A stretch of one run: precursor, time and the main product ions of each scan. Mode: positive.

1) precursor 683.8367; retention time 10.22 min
87.0422 569
117.0896 1000
175.1339 500
186.1231 451
267.1803 453
305.8765 526
365.1380 482
366.1408 688
389.2495 510
447.2936 510
467.3082 474
505.3325 484
621.4117 486
679.4655 561

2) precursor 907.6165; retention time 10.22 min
87.0423 94
157.1219 75
679.5239 68
884.6202 95
885.1065 71
903.1131 85
903.6336 76
904.1242 122
904.6031 120
904.6603 97
905.1451 271
905.6317 275
905.6780 178
907.6174 1000

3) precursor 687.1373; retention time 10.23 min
117.0903 31
186.1244 26
233.1739 26
267.1776 26
305.8717 28
325.2195 24
409.2646 25
447.2934 24
467.3094 27
621.4171 24
679.4610 28
685.1498 49
685.4365 117
687.1379 1000

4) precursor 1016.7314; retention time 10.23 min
87.0431 314
117.0904 159
505.3321 133
563.3769 151
621.4196 131
679.4562 151
737.5140 133
795.5451 277
854.5949 114
969.6578 120
994.6835 132
995.1834 139
1015.2078 461
1016.7336 1000

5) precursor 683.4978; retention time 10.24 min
117.0885 931
186.1233 566
215.1451 524
267.1803 519
305.8720 637
338.1090 560
365.1353 654
366.1349 680
389.2487 528
438.2870 733
447.2958 615
467.3109 540
505.3356 627
679.4642 1000

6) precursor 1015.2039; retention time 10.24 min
87.0418 456
99.0813 248
117.0910 608
505.3361 287
563.3710 248
679.4543 287
737.5043 566
795.5403 485
853.5786 402
994.6583 323
995.1744 252
996.1787 257
1013.2300 338
1015.2093 1000

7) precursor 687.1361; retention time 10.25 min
99.0792 28
117.0904 35
186.1224 30
215.1441 34
267.1777 29
305.8697 30
438.2884 28
621.4205 26
679.4620 38
684.4720 27
684.8018 26
685.1469 65
685.4336 505
687.1363 1000

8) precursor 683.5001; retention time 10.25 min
81.0306 501
117.0900 825
233.1735 465
247.8304 473
267.1765 527
365.1368 624
389.2505 493
438.2869 555
447.2899 673
495.2664 479
563.3773 554
663.4534 582
664.4589 483
679.4611 1000

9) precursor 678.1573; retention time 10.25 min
117.0898 157
233.1744 149
247.8286 187
327.0779 152
337.1024 515
365.1355 1000
366.1391 183
383.1408 223
439.2000 213
467.3082 139
495.2661 427
551.3318 217
607.3918 257
663.4547 463

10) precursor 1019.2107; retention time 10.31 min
87.0430 15
505.3351 21
679.4603 19
737.4973 24
795.5461 24
853.5812 23
911.6276 14
1015.2026 15
1015.7068 28
1016.2278 97
1016.7352 115
1017.2334 72
1017.6862 161
1019.2100 1000

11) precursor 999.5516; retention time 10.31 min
337.1046 1000
338.1063 167
339.1090 21
685.4337 155
686.4380 56
687.4438 21
996.7176 10

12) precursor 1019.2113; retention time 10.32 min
505.3362 13
563.3742 15
679.4629 22
737.5038 18
795.5456 19
853.5841 15
911.6254 12
1015.2191 25
1015.7117 28
1016.2308 116
1016.7327 144
1017.2358 76
1017.6870 124
1019.2115 1000

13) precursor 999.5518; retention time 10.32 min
87.0433 16
337.0102 13
337.0561 30
337.1040 1000
338.1075 231
339.1156 32
685.4390 176
686.4311 42
687.1334 11
687.4412 14
995.6616 16
996.6656 10

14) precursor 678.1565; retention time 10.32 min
117.0891 250
247.8293 338
267.1766 240
337.1041 332
365.1349 761
383.1410 195
389.2516 223
439.2000 391
447.2912 203
495.2652 591
551.3245 295
607.3901 308
663.4550 1000
664.4608 306

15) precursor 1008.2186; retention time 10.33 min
87.0426 808
117.0898 1000
175.1311 973
233.1732 784
244.1684 450
273.1869 931
302.7108 423
331.2303 481
447.3017 749
563.3802 498
621.4205 454
622.4212 419
679.4553 780
795.5386 870

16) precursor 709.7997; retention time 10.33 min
365.1367 1000
366.1389 285
663.4509 101
686.8034 869
687.1360 690
687.4708 691
687.8048 377
688.1466 151
705.8045 92
706.1476 291
706.4811 168
706.8253 150
707.4285 126
707.4826 274

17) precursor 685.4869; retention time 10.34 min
99.0792 601
117.0891 965
215.1469 564
247.8305 700
267.1768 661
305.8736 776
306.2061 540
325.2172 585
447.2939 552
496.3286 523
505.3331 617
563.3772 556
621.4186 703
679.4650 1000

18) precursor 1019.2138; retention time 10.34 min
87.0426 18
389.2518 16
447.2937 16
621.4197 20
679.4597 21
737.5012 24
795.5444 21
853.5882 18
1015.7127 20
1016.2316 88
1016.7313 110
1017.2354 61
1017.6890 83
1019.2104 1000

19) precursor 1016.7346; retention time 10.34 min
87.0421 144
117.0911 127
389.2536 110
563.3793 159
621.4179 290
679.4567 244
737.5052 299
795.5465 240
796.5454 117
853.5825 199
911.6216 144
1013.7559 110
1015.2028 114
1016.7366 1000

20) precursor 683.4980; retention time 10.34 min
117.0910 675
267.1776 650
305.8696 613
380.2465 548
389.2507 609
409.2649 534
438.2910 565
447.2948 745
467.3090 510
505.3332 661
563.3771 595
621.4213 588
663.4548 825
679.4604 1000

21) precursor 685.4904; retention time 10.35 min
99.0795 637
117.0898 822
186.1241 717
247.8303 726
267.1779 718
273.1863 552
305.8729 619
389.2534 562
447.2928 904
467.3104 608
505.3385 505
563.3759 517
621.4218 658
679.4679 1000

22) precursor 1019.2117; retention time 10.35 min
117.0904 16
447.2962 18
505.3369 24
621.4164 26
679.4598 27
737.5067 20
795.5447 22
796.5532 16
853.5880 21
1016.2322 92
1016.7388 87
1017.2396 78
1017.6870 89
1019.2126 1000

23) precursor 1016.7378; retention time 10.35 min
389.2552 193
447.2872 181
505.3311 225
563.3785 291
621.4222 290
679.4606 314
737.4997 313
795.5428 355
796.5482 181
853.5837 236
911.6324 208
969.6653 177
1015.1984 220
1016.7347 1000

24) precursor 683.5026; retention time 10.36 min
99.0788 653
117.0905 847
233.1712 547
389.2491 566
409.2696 596
438.2865 696
447.2938 849
467.3099 703
496.3292 586
505.3363 570
563.3773 670
621.4214 618
663.4551 614
679.4642 1000

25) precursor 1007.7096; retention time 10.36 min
87.0418 504
115.0738 458
117.0893 903
159.1381 428
175.1312 1000
215.1460 428
233.1758 548
244.1627 487
302.2094 396
447.2942 425
621.4187 625
679.4603 542
737.4968 452
795.5523 437

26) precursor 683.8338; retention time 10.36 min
99.0798 754
117.0903 1000
247.8298 953
267.1773 684
305.8720 787
325.2182 582
409.2680 592
438.2852 718
447.2937 735
467.3107 728
505.3351 584
621.4162 747
663.4563 591
679.4623 752

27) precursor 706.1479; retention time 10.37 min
87.0420 89
365.1375 1000
366.1385 226
686.8035 632
687.1339 601
687.4780 237
687.8105 81
702.5366 81
703.5383 64
703.8151 124
704.1545 90
704.4952 76
704.5807 70
706.1480 546

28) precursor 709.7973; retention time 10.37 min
365.1363 1000
366.1348 269
686.8020 490
687.1390 652
687.4727 329
687.8049 224
705.8248 131
706.1463 370
706.4770 365
706.5713 83
706.8228 210
707.1575 147
707.4186 100
707.4814 117

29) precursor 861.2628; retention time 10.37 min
525.3570 88
554.3711 87
686.8108 87
699.9761 96
857.5764 127
857.6680 597
858.2487 105
858.5949 260
858.6774 402
858.9446 134
859.2751 188
859.5287 97
859.6162 303
861.2636 1000

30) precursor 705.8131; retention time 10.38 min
87.0425 70
99.0826 110
365.1357 1000
366.1361 221
367.1407 58
686.8080 460
687.1433 398
687.4775 336
687.8032 100
702.5425 76
703.5063 79
703.8279 94
704.1630 164
705.8098 851

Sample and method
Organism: Homo sapiens
Acquired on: maXis
Study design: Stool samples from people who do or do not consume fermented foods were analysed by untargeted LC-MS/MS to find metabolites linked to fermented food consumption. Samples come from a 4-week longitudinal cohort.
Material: feces
Project: Danone fermentation study
Repository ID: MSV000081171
